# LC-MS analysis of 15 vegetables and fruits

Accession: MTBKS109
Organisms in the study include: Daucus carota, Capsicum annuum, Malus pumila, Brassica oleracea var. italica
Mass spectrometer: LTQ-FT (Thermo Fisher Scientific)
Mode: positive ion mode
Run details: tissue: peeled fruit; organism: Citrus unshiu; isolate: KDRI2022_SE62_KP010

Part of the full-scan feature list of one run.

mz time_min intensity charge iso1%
489.212 43.44 7.1e5 1 28
688.316 43.44 2.5e5 1 36
455.207 43.44 1.5e5 - -
509.238 43.44 1.2e5 - -
471.201 43.57 3.9e6 1 30
668.290 43.57 1.8e6 1 36
512.228 43.57 1.5e6 1 30
434.217 43.57 1.4e5 1 25
393.190 43.63 2.7e5 1 26
941.394 43.63 1.4e5 - -
530.237 43.63 1.2e5 - -
531.243 43.70 1.9e5 1 26
625.176 43.82 1.3e5 - -
677.281 43.89 1.4e5 - -
475.217 43.96 9.2e5 1 24
923.317 43.96 1.5e5 1 40
492.244 43.96 1.2e5 - -
686.302 44.03 1.5e5 1 37
993.360 44.09 2.1e5 1 54
979.270 44.15 3.2e5 1 47
815.224 44.29 4.3e5 1 37
473.201 44.49 5.4e5 1 30
490.229 44.49 1.7e5 1 23
655.187 44.60 2.9e5 - -
727.245 44.67 3.6e6 1 37
595.166 44.67 1.9e6 1 30
435.128 44.67 8.6e5 1 24
419.134 44.67 6.1e5 1 22
273.076 44.67 3.3e5 - -
1178.396 44.67 3.0e5 1 64
1161.368 44.67 2.8e5 1 58
677.020 44.67 2.0e5 - -
614.738 44.67 1.7e5 - -
709.235 44.67 1.5e5 - -
581.295 44.67 1.2e5 - -
581.186 44.75 3.7e7 1 31
873.302 44.75 6.1e5 - -
565.192 44.75 1.4e5 - -
773.251 44.86 2.2e5 - -
252.087 44.86 1.8e5 - -
625.176 44.97 7.5e6 1 31
579.170 45.14 3.3e5 - -
473.198 45.14 1.2e5 - -
265.143 45.22 1.2e6 1 15
444.222 45.22 1.0e6 1 25
609.145 45.22 8.1e5 1 31
472.254 45.22 3.6e5 - -
449.178 45.22 3.4e5 1 22
427.196 45.22 3.3e5 1 24
247.133 45.22 2.5e5 - -
465.152 45.22 1.8e5 - -
611.196 45.29 4.7e5 1 34
623.412 45.29 3.3e5 1 36
379.186 45.29 2.0e5 - -
415.232 45.29 1.1e5 - -
553.302 45.38 7.1e6 1 35
979.490 45.38 4.2e5 - -
473.217 45.51 3.9e6 1 30
670.307 45.51 7.7e5 1 36
491.227 45.51 5.4e5 1 26
635.269 45.51 3.3e5 1 37
949.301 45.51 3.2e5 1 47
371.206 45.51 3.0e5 - -
663.316 45.51 1.7e5 - -
653.279 45.51 1.4e5 1 34
514.243 45.59 3.8e5 - -
393.202 45.59 3.5e5 1 18
429.227 45.59 1.5e5 - -
597.180 45.59 1.5e5 1 30
501.233 45.66 7.7e5 1 26
611.016 45.93 2.1e5 - -
625.177 45.99 1.3e6 1 26
1238.418 45.99 3.3e5 - -
611.377 45.99 1.8e5 - -
903.315 46.04 1.8e6 1 45
919.309 46.04 4.5e5 1 52
1367.449 46.04 4.4e5 1 60
739.245 46.04 4.3e5 1 47
611.052 46.04 3.3e5 1 31
614.739 46.04 3.2e5 - -
612.642 46.04 2.5e5 - -
750.204 46.04 2.4e5 - -
843.095 46.04 2.2e5 - -
671.965 46.04 2.2e5 - -
741.259 46.04 2.0e5 - -
964.828 46.04 1.6e5 - -
615.793 46.04 1.3e5 - -
611.197 46.08 8.6e7 1 32
757.256 46.08 9.3e6 1 37
465.139 46.08 3.1e6 1 22
449.144 46.08 2.2e6 1 23
1221.393 46.08 1.7e6 1 65
303.086 46.08 1.3e6 1 18
656.256 46.08 1.3e6 1 31
628.225 46.08 7.5e5 1 29
595.203 46.08 6.6e5 1 31
677.021 46.08 3.7e5 - -
1049.375 46.08 3.7e5 1 48
673.221 46.08 3.0e5 - -
1065.373 46.08 2.6e5 1 53
